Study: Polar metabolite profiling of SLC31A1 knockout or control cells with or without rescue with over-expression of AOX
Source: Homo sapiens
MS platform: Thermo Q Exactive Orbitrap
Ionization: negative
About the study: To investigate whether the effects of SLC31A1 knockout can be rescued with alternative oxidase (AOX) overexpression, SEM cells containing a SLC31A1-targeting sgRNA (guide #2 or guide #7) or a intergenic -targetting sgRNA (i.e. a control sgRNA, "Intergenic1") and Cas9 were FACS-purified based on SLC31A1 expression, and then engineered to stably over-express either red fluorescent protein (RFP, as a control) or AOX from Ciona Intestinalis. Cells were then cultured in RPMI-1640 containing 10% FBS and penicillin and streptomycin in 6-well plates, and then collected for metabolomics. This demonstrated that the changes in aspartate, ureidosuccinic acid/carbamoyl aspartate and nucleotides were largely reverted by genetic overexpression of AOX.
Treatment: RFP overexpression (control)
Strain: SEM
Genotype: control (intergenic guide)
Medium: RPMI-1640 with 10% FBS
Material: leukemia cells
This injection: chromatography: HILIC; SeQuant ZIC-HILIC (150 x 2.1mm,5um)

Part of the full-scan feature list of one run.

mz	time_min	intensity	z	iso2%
394.853	17.84	1.3e5	-	-
82.087	17.84	1.2e5	-	-
527.331	17.84	1.2e5	-	-
310.954	17.84	1.1e5	-	-
295.039	17.84	1.1e5	-	-
418.904	17.84	9.1e4	-	-
368.885	17.86	1.0e6	-	-
453.851	17.86	1.5e6	-	-
482.872	17.86	1.3e6	-	-
256.927	17.86	1.3e6	-	-
206.950	17.86	1.2e6	-	-
296.920	17.86	1.1e6	-	-
825.734	17.86	1.0e6	-	-
802.743	17.86	9.5e5	-	-
526.829	17.86	9.4e5	-	-
484.851	17.86	6.8e5	-	-
838.064	17.86	6.8e5	-	-
654.791	17.86	6.0e5	-	-
163.994	17.86	5.8e5	-	-
560.318	17.86	5.8e5	-	-
468.856	17.86	5.3e5	-	-
772.251	17.86	5.2e5	-	-
983.679	17.86	5.0e5	-	-
134.973	17.86	4.8e5	-	-
845.231	17.86	4.4e5	-	-
481.888	17.86	3.9e5	-	-
124.972	17.86	3.7e5	-	-
352.863	17.86	3.6e5	-	-
673.800	17.86	3.3e5	-	-
760.760	17.86	3.3e5	-	-
420.865	17.86	3.3e5	-	-
449.862	17.86	2.5e5	-	-
574.821	17.86	2.5e5	-	-
865.732	17.86	2.2e5	-	-
813.740	17.86	2.1e5	-	-
311.939	17.86	2.1e5	1	-
103.413	17.86	2.0e5	-	-
790.077	17.86	1.8e5	-	-
205.974	17.86	1.6e5	-	-
646.792	17.86	1.5e5	-	-
335.931	17.86	1.4e5	-	-
72.535	17.86	1.3e5	-	-
369.386	17.86	1.2e5	-	-
611.815	17.86	1.2e5	-	-
362.892	17.88	7.9e5	-	-
246.898	17.88	4.4e5	-	-
696.775	17.88	3.8e5	-	-
392.856	17.88	2.9e5	-	-
692.786	17.88	2.9e5	-	-
454.352	17.88	2.1e5	2	-
590.816	17.88	1.5e5	-	-
697.109	17.88	1.3e5	-	-
363.887	17.88	1.3e5	-	-
655.292	17.88	1.3e5	-	-
400.651	17.88	8.5e4	-	-
897.710	17.89	1.5e6	-	-
877.714	17.89	1.3e6	-	-
277.925	17.89	1.2e6	-	-
190.955	17.89	1.2e6	-	-
789.409	17.89	9.6e5	-	-
480.853	17.89	9.4e5	1	-
465.856	17.89	9.0e5	1	-
767.419	17.89	7.5e5	-	-
522.864	17.89	7.5e5	-	-
666.283	17.89	7.4e5	2	-
683.445	17.89	7.1e5	-	-
124.002	17.89	7.1e5	-	-
950.694	17.89	6.8e5	-	-
402.885	17.89	6.6e5	-	-
860.054	17.89	6.3e5	-	-
633.298	17.89	6.2e5	-	-
343.897	17.89	6.0e5	-	-
653.799	17.89	5.8e5	-	-
970.690	17.89	5.2e5	-	-
873.385	17.89	5.1e5	-	-
237.932	17.89	5.0e5	-	-
759.767	17.89	4.7e5	-	-
244.963	17.89	4.6e5	-	-
826.735	17.89	4.4e5	-	-
185.976	17.89	4.4e5	-	-
123.971	17.89	4.1e5	-	-
866.725	17.89	3.6e5	-	-
707.774	17.89	3.5e5	-	-
754.423	17.89	3.5e5	-	-
706.784	17.89	3.1e5	-	-
845.732	17.89	3.0e5	-	-
580.314	17.89	2.9e5	-	-
168.962	17.89	2.8e5	-	-
628.831	17.89	2.5e5	-	-
779.764	17.89	2.5e5	-	-
483.874	17.89	2.0e5	-	-
683.779	17.89	1.9e5	-	-
138.999	17.89	1.8e5	-	-
555.827	17.89	1.7e5	-	-
70.313	17.89	1.6e5	-	-
116.963	17.89	1.6e5	-	-
354.860	17.89	1.5e5	-	-
387.879	17.89	1.4e5	-	-
498.819	17.89	1.4e5	-	-
101.989	17.89	1.3e5	-	-
254.930	17.89	1.2e5	-	-
100.219	17.89	1.2e5	-	-
246.943	17.89	1.1e5	-	-
83.726	17.89	9.3e4	-	-
243.979	17.91	4.0e5	-	-
645.293	17.91	1.5e5	-	-
600.818	17.91	1.3e5	-	-
661.779	17.91	7.3e4	-	-
164.978	17.91	1.1e6	-	-
312.915	17.91	1.1e6	-	-
164.964	17.91	9.1e5	-	-
864.725	17.91	8.9e5	-	-
931.698	17.91	7.1e5	1	-
375.923	17.91	5.9e5	-	-
408.884	17.91	4.6e5	-	-
825.232	17.91	4.3e5	-	-
505.849	17.91	4.3e5	-	-
895.374	17.91	4.3e5	-	-
99.006	17.91	3.2e5	-	-
726.780	17.91	2.9e5	-	-
489.854	17.91	2.7e5	-	-
620.816	17.91	2.6e5	-	-
188.931	17.91	2.3e5	-	-
288.888	17.91	2.0e5	-	-
229.024	17.91	2.0e5	-	-
694.804	17.91	2.0e5	-	-
661.451	17.91	1.8e5	-	-
832.745	17.91	1.7e5	-	-
297.915	17.91	1.7e5	-	-
228.837	17.91	1.5e5	-	-
951.196	17.91	1.3e5	-	-
441.895	17.91	1.3e5	-	-
335.060	17.91	1.2e5	-	-
93.861	17.91	7.9e4	-	-
614.305	17.91	7.4e4	-	-
469.855	17.91	7.0e4	-	-
227.948	17.94	1.5e6	-	-
163.964	17.94	9.7e5	-	-
732.095	17.94	6.8e5	-	-
147.963	17.94	5.7e5	-	-
588.837	17.94	5.6e5	-	-
228.923	17.94	5.0e5	-	-
739.763	17.94	3.7e5	-	-
838.399	17.94	3.0e5	-	-
567.832	17.94	2.6e5	-	-
315.402	17.94	2.5e5	-	-
860.721	17.94	2.3e5	-	-
767.753	17.94	2.3e5	-	-
230.948	17.94	2.3e5	-	-
719.100	17.94	1.8e5	-	-
211.953	17.94	1.7e5	-	-
227.022	17.94	1.7e5	-	-
648.122	17.94	1.3e5	-	-
285.990	17.94	1.2e5	-	-
527.831	17.94	1.0e5	-	-
83.014	17.94	9.1e4	-	-
227.202	17.94	7.9e4	-	-
613.302	17.96	6.1e5	-	-
686.282	17.96	5.7e5	2	-
508.837	17.96	4.5e5	-	-
633.798	17.96	3.6e5	-	-
560.820	17.96	3.4e5	-	-
403.879	17.96	1.3e5	-	-
506.910	17.96	8.7e4	-	-
140.978	17.96	1.4e6	-	-
171.961	17.96	8.9e5	-	-
739.262	17.96	5.8e5	-	-
614.805	17.96	4.7e5	-	-
150.963	17.96	4.7e5	-	-
898.212	17.96	4.0e5	-	-
548.829	17.96	3.6e5	-	-
306.985	17.96	2.8e5	-	-
944.029	17.96	2.6e5	-	-
188.948	17.96	2.4e5	-	-
146.987	17.96	1.6e5	-	-
335.398	17.96	1.6e5	-	-
699.777	17.96	1.5e5	-	-
176.028	17.96	1.5e5	-	-
372.894	17.96	1.4e5	-	-
102.990	17.96	1.4e5	-	-
82.087	17.96	1.3e5	-	-
587.853	17.96	1.2e5	-	-
161.952	17.96	1.1e5	-	-
188.870	17.96	9.9e4	-	-
126.020	17.96	7.6e4	-	-
295.924	17.96	7.0e4	-	-
272.922	17.99	1.2e6	-	-
156.955	17.99	3.9e5	-	-
127.004	17.99	2.8e5	-	-
792.746	17.99	2.7e5	-	-
478.858	17.99	8.8e4	-	-
351.963	17.99	7.1e4	-	-
294.877	18.00	1.6e5	-	-
268.955	18.00	8.4e4	-	-
190.944	18.01	4.5e5	-	-
162.904	18.01	2.8e5	-	-
388.888	18.01	2.4e5	-	-
228.841	18.01	2.1e5	-	-
334.914	18.01	1.8e5	-	-
840.764	18.01	1.6e5	-	-
